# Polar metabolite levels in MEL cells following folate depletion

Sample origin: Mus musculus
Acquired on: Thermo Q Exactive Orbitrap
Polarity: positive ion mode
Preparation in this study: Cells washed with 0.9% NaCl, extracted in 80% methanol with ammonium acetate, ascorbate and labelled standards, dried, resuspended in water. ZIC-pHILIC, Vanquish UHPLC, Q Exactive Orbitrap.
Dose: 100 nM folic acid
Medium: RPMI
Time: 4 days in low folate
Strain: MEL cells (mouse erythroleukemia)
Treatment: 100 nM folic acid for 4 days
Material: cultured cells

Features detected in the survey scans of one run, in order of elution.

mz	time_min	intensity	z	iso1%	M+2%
315.228	7.52	6.5e4	-	-	-
295.153	7.52	6.2e4	-	-	-
336.310	7.52	6.0e4	-	-	-
360.311	7.52	5.9e4	-	-	-
256.227	7.52	5.8e4	-	-	-
355.205	7.52	5.8e4	-	-	-
250.051	7.56	1.2e5	-	-	-
227.175	7.56	1.1e5	-	-	-
96.081	7.56	1.1e5	-	-	-
274.257	7.56	8.0e4	-	-	-
437.345	7.56	7.3e4	-	-	-
266.091	7.56	5.6e4	-	-	-
333.172	7.56	5.6e4	-	-	-
314.196	7.56	5.5e4	-	-	-
404.148	7.60	3.0e5	1	20	-
138.055	7.60	2.5e5	-	-	-
199.180	7.60	2.1e5	-	-	-
168.138	7.60	1.8e5	-	-	-
385.219	7.60	1.5e5	-	-	-
217.191	7.60	1.4e5	-	-	-
257.124	7.60	1.1e5	-	-	-
228.232	7.60	1.1e5	-	-	-
191.111	7.60	1.1e5	-	-	-
151.096	7.60	9.9e4	-	-	-
234.982	7.60	9.5e4	-	-	-
143.040	7.60	9.0e4	-	-	-
211.200	7.60	7.6e4	-	-	-
254.175	7.60	7.6e4	-	-	-
358.295	7.60	7.1e4	-	-	-
272.138	7.60	6.9e4	-	-	-
294.122	7.60	6.9e4	-	-	-
308.185	7.60	6.6e4	-	-	-
150.027	7.60	6.4e4	-	-	-
356.279	7.60	6.3e4	-	-	-
293.151	7.60	6.1e4	-	-	-
267.195	7.60	5.8e4	-	-	-
371.326	7.60	5.6e4	-	-	-
284.205	7.60	5.6e4	-	-	-
262.144	7.60	5.6e4	-	-	-
343.234	7.64	3.4e5	1	13	-
182.072	7.64	2.0e5	-	-	-
371.128	7.64	1.8e5	-	-	-
182.089	7.64	1.7e5	-	-	-
142.096	7.64	1.3e5	-	-	-
288.203	7.64	1.0e5	-	-	-
144.096	7.64	1.0e5	-	-	-
709.515	7.64	9.5e4	-	-	-
349.160	7.64	9.3e4	-	-	-
259.238	7.64	9.2e4	-	-	-
223.101	7.64	9.2e4	-	-	-
304.150	7.64	8.1e4	-	-	-
159.169	7.64	8.0e4	-	-	-
251.981	7.64	6.9e4	-	-	-
311.185	7.64	6.8e4	-	-	-
384.187	7.64	6.3e4	-	-	-
302.232	7.64	6.2e4	-	-	-
285.181	7.64	5.9e4	-	-	-
112.051	7.64	5.9e4	-	-	-
147.044	7.68	5.5e5	-	-	-
119.049	7.68	5.4e5	-	-	-
422.159	7.68	3.8e5	1	20	-
122.081	7.68	3.2e5	-	-	-
156.074	7.68	2.1e5	-	-	-
226.045	7.68	2.0e5	-	-	-
144.065	7.68	1.9e5	-	-	-
127.076	7.68	1.9e5	-	-	-
139.050	7.68	1.8e5	-	-	-
171.075	7.68	1.5e5	-	-	-
131.118	7.68	1.4e5	-	-	-
125.071	7.68	1.3e5	-	-	-
289.248	7.68	1.3e5	-	-	-
170.092	7.68	1.2e5	-	-	-
126.055	7.68	1.2e5	-	-	-
194.113	7.68	1.2e5	-	-	-
144.138	7.68	9.8e4	-	-	-
358.201	7.68	8.8e4	-	-	-
149.013	7.68	8.6e4	-	-	-
155.107	7.68	7.4e4	-	-	-
203.183	7.68	7.4e4	-	-	-
233.915	7.68	7.4e4	-	-	-
432.387	7.68	7.2e4	-	-	-
280.162	7.68	7.1e4	-	-	-
248.016	7.68	6.8e4	-	-	-
187.079	7.68	6.2e4	-	-	-
570.457	7.68	6.0e4	-	-	-
377.112	7.68	5.3e4	-	-	-
416.373	7.68	5.3e4	-	-	-
268.085	7.70	4.1e5	1	14	-
403.171	7.70	1.9e5	1	6	-
308.134	7.70	8.4e4	-	-	-
332.279	7.70	5.8e4	-	-	-
130.068	7.72	3.6e5	-	-	-
263.076	7.72	2.9e5	-	-	-
182.074	7.72	2.3e5	-	-	-
205.090	7.72	2.1e5	-	-	-
229.199	7.72	1.8e5	-	-	-
173.081	7.72	1.7e5	-	-	-
358.980	7.72	1.4e5	-	-	-
331.161	7.72	1.4e5	-	-	-
324.216	7.72	1.3e5	-	-	-
